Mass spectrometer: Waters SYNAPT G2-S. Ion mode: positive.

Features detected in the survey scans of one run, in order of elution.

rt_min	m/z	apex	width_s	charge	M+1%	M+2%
22.11	541.258	7.0e2	170	-	-	-
22.11	413.266	5.7e2	125	-	-	-
22.11	696.431	5.0e2	20	-	-	-
22.11	836.759	4.7e2	65	-	-	-
22.11	376.353	4.3e2	24	-	-	-
22.11	389.248	3.1e2	40	-	-	-
22.11	236.202	3.0e2	53	-	-	-
22.11	353.077	2.8e2	48	-	-	-
22.19	497.233	1.1e3	40	-	-	-
22.19	342.014	5.6e2	80	-	-	-
22.19	489.054	4.8e2	126	-	-	-
22.19	345.162	4.4e2	37	-	-	-
22.19	600.468	4.1e2	77	-	-	-
22.19	459.275	3.8e2	20	-	-	-
22.19	533.349	3.6e2	25	-	-	-
22.19	234.081	3.4e2	57	-	-	-
22.19	222.167	3.3e2	24	-	-	-
22.19	441.296	3.1e2	28	-	-	-
22.19	693.187	3.1e2	45	-	-	-
22.19	235.184	2.8e2	28	-	-	-
22.19	311.203	2.7e2	20	-	-	-
22.25	763.206	8.6e2	21	-	-	-
22.25	280.192	5.1e2	32	-	-	-
22.25	817.662	4.3e2	40	-	-	-
22.25	520.333	4.1e2	57	-	-	-
22.25	294.202	4.0e2	57	-	-	-
22.25	552.634	3.6e2	150	-	-	-
22.25	237.080	3.6e2	32	-	-	-
22.25	149.082	3.4e2	53	-	-	-
22.25	132.056	3.1e2	20	-	-	-
22.33	709.126	6.2e2	24	-	-	-
22.33	723.518	6.0e2	20	-	-	-
22.33	292.190	5.5e2	109	-	-	-
22.33	658.508	3.7e2	77	-	-	-
22.33	370.387	3.5e2	57	-	-	-
22.33	285.289	3.4e2	37	-	-	-
22.33	109.102	2.5e2	25	-	-	-
22.33	571.271	2.5e2	24	-	-	-
22.38	343.993	6.4e2	93	-	-	-
22.38	410.186	5.1e2	162	-	-	-
22.38	727.214	5.0e2	37	-	-	-
22.38	381.251	4.5e2	57	-	-	-
22.38	267.998	3.7e2	53	-	-	-
22.38	317.136	3.7e2	44	-	-	-
22.38	561.374	3.6e2	77	-	-	-
22.38	815.646	3.5e2	53	-	-	-
22.38	379.192	3.4e2	41	-	-	-
22.38	166.110	3.3e2	60	-	-	-
22.38	423.221	2.9e2	37	-	-	-
22.44	499.151	5.5e2	137	-	-	-
22.44	838.227	5.1e2	82	-	-	-
22.44	119.089	3.9e2	153	-	-	-
22.44	611.355	3.7e2	48	-	-	-
22.44	349.330	3.4e2	57	-	-	-
22.52	537.161	1.0e3	40	-	-	-
22.52	577.367	5.6e2	142	-	-	-
22.52	170.129	4.7e2	113	-	-	-
22.52	516.539	4.0e2	109	-	-	-
22.52	129.102	3.7e2	85	-	-	-
22.52	805.250	3.6e2	41	-	-	-
22.52	332.213	2.7e2	41	-	-	-
22.52	228.268	2.4e2	53	-	-	-
22.58	832.677	3.4e2	28	-	-	-
22.58	768.703	3.4e2	82	-	-	-
22.58	149.096	3.0e2	57	-	-	-
22.58	329.209	2.7e2	33	-	-	-
22.58	672.517	2.7e2	41	-	-	-
22.66	238.180	5.1e2	93	-	-	-
22.66	175.133	5.1e2	100	-	-	-
22.66	400.984	4.0e2	162	-	-	-
22.66	567.325	3.7e2	25	-	-	-
22.66	459.307	3.3e2	72	-	-	-
22.66	664.467	3.2e2	25	-	-	-
22.72	309.221	6.5e2	73	-	-	-
22.72	240.987	4.6e2	134	-	-	-
22.72	280.189	4.5e2	25	-	-	-
22.72	233.163	4.5e2	25	-	-	-
22.72	820.731	3.8e2	17	-	-	-
22.72	230.140	3.4e2	24	-	-	-
22.72	435.248	2.3e2	33	-	-	-
22.80	673.335	5.8e2	109	-	-	-
22.80	268.978	3.8e2	40	-	-	-
22.80	709.135	3.6e2	33	-	-	-
22.80	340.394	3.4e2	48	-	-	-
22.80	193.171	3.1e2	73	-	-	-
22.80	388.253	3.1e2	85	-	-	-
22.80	837.769	3.0e2	40	-	-	-
22.80	728.577	2.7e2	32	-	-	-
22.86	689.196	1.1e3	109	-	-	-
22.86	459.277	5.4e2	69	-	-	-
22.86	811.755	4.6e2	80	-	-	-
22.86	787.602	4.5e2	130	-	-	-
22.86	468.387	4.5e2	130	-	-	-
22.86	376.358	4.3e2	100	-	-	-
22.86	307.201	3.9e2	45	-	-	-
22.86	849.441	3.9e2	57	-	-	-
22.86	782.715	3.4e2	142	-	-	-
22.86	278.953	3.1e2	73	-	-	-
22.86	223.064	3.0e2	20	-	-	-
22.92	399.245	5.8e2	53	-	-	-
22.92	848.769	4.9e2	73	-	-	-
22.92	430.242	4.5e2	37	-	-	-
22.92	319.283	3.6e2	69	-	-	-
22.92	437.206	3.2e2	109	-	-	-
22.92	732.541	2.9e2	37	-	-	-
23.00	621.393	6.6e2	69	-	-	-
23.00	268.265	6.1e2	28	-	-	-
23.00	277.192	4.6e2	45	-	-	-
23.00	101.008	3.4e2	69	-	-	-
23.00	367.152	2.5e2	28	-	-	-
23.05	297.216	4.4e2	155	-	-	-
23.05	761.392	3.7e2	48	-	-	-
23.05	369.427	3.5e2	154	-	-	-
23.05	322.132	3.4e2	33	-	-	-
23.05	235.078	3.0e2	45	-	-	-
23.05	184.181	2.4e2	33	-	-	-
23.13	824.767	6.2e2	53	1	50	-
23.13	665.459	4.3e2	113	-	-	-
23.13	224.129	4.0e2	97	-	-	-
23.13	804.256	3.9e2	20	-	-	-
23.13	709.448	3.9e2	33	-	-	-
23.19	499.153	5.4e2	93	-	-	-
23.19	711.204	4.4e2	106	-	-	-
23.19	252.169	4.3e2	37	-	-	-
23.19	278.107	4.0e2	48	-	-	-
23.19	567.325	3.9e2	25	-	-	-
23.19	551.641	3.8e2	25	-	-	-
23.19	320.296	3.7e2	69	-	-	-
23.19	149.083	3.5e2	45	-	-	-
23.19	483.178	3.2e2	40	-	-	-
23.19	102.969	3.0e2	62	-	-	-
23.27	489.317	7.0e2	69	-	-	-
23.27	207.185	5.6e2	85	-	-	-
23.27	374.343	4.1e2	40	-	-	-
23.27	355.221	3.9e2	57	-	-	-
23.27	210.174	3.9e2	20	-	-	-
23.27	287.125	3.5e2	122	-	-	-
23.27	815.652	3.2e2	85	-	-	-
23.27	236.200	3.0e2	40	-	-	-
23.27	578.368	2.9e2	44	-	-	-
23.33	783.155	5.8e2	32	-	-	-
23.33	786.597	4.9e2	77	-	-	-
23.33	359.240	4.4e2	69	-	-	-
23.33	313.320	3.8e2	37	-	-	-
23.33	207.150	3.7e2	53	-	-	-
23.33	831.684	3.6e2	48	-	-	-
23.33	231.122	3.6e2	28	-	-	-
23.33	109.102	3.5e2	35	-	-	-
23.33	402.408	3.2e2	40	-	-	-
23.33	291.993	3.0e2	41	-	-	-
23.33	348.185	3.0e2	60	-	-	-
23.33	570.594	3.0e2	65	-	-	-
23.39	457.275	5.3e2	40	-	-	-
23.39	782.720	5.3e2	60	-	-	-
23.39	837.215	4.6e2	33	-	-	-
23.39	415.254	3.9e2	40	-	-	-
23.39	702.409	3.7e2	44	-	-	-
23.39	137.096	3.0e2	37	-	-	-
23.39	672.526	2.9e2	32	-	-	-
23.47	439.193	8.2e2	90	-	-	-
23.47	296.294	5.2e2	77	-	-	-
23.47	611.359	4.2e2	48	-	-	-
23.47	181.134	3.9e2	182	-	-	-
23.47	523.468	3.0e2	40	-	-	-
23.47	496.418	2.6e2	32	-	-	-
23.53	782.133	9.0e2	85	-	-	-
23.53	178.873	5.3e2	113	-	-	-
23.61	409.270	5.1e2	165	-	-	-
23.61	717.363	4.7e2	72	-	-	-
23.61	631.118	4.1e2	20	-	-	-
23.61	823.753	3.7e2	52	-	-	-
23.61	237.160	3.5e2	97	-	-	-
23.61	652.411	3.3e2	52	-	-	-
23.61	835.747	3.3e2	82	-	-	-
23.61	349.328	3.3e2	41	-	-	-
23.61	837.768	3.3e2	37	-	-	-
23.61	165.139	3.0e2	41	-	-	-
23.66	838.234	7.1e2	89	-	-	-
23.66	230.151	5.9e2	154	-	-	-
23.66	309.188	3.8e2	37	-	-	-
23.66	234.082	3.6e2	73	-	-	-
23.66	820.739	3.3e2	57	-	-	-
23.74	331.151	6.7e2	33	-	-	-
23.74	805.238	6.6e2	52	-	-	-
23.74	731.126	4.7e2	85	-	-	-
23.74	788.603	4.5e2	41	-	-	-
23.74	351.139	3.3e2	15	-	-	-
23.74	526.430	3.2e2	28	-	-	-
23.74	345.165	2.9e2	41	-	-	-
23.80	709.121	5.7e2	41	-	-	-
23.80	690.195	3.6e2	82	-	-	-
23.80	221.138	2.5e2	28	-	-	-
23.86	837.227	1.1e3	57	-	-	-
23.86	483.219	5.4e2	202	-	-	-
23.86	476.304	4.7e2	110	-	-	-
23.86	479.274	4.3e2	93	-	-	-
23.86	162.092	4.0e2	45	-	-	-
23.86	261.197	2.9e2	40	-	-	-
23.94	268.299	6.0e2	202	-	-	-
23.94	459.468	5.6e2	32	-	-	-
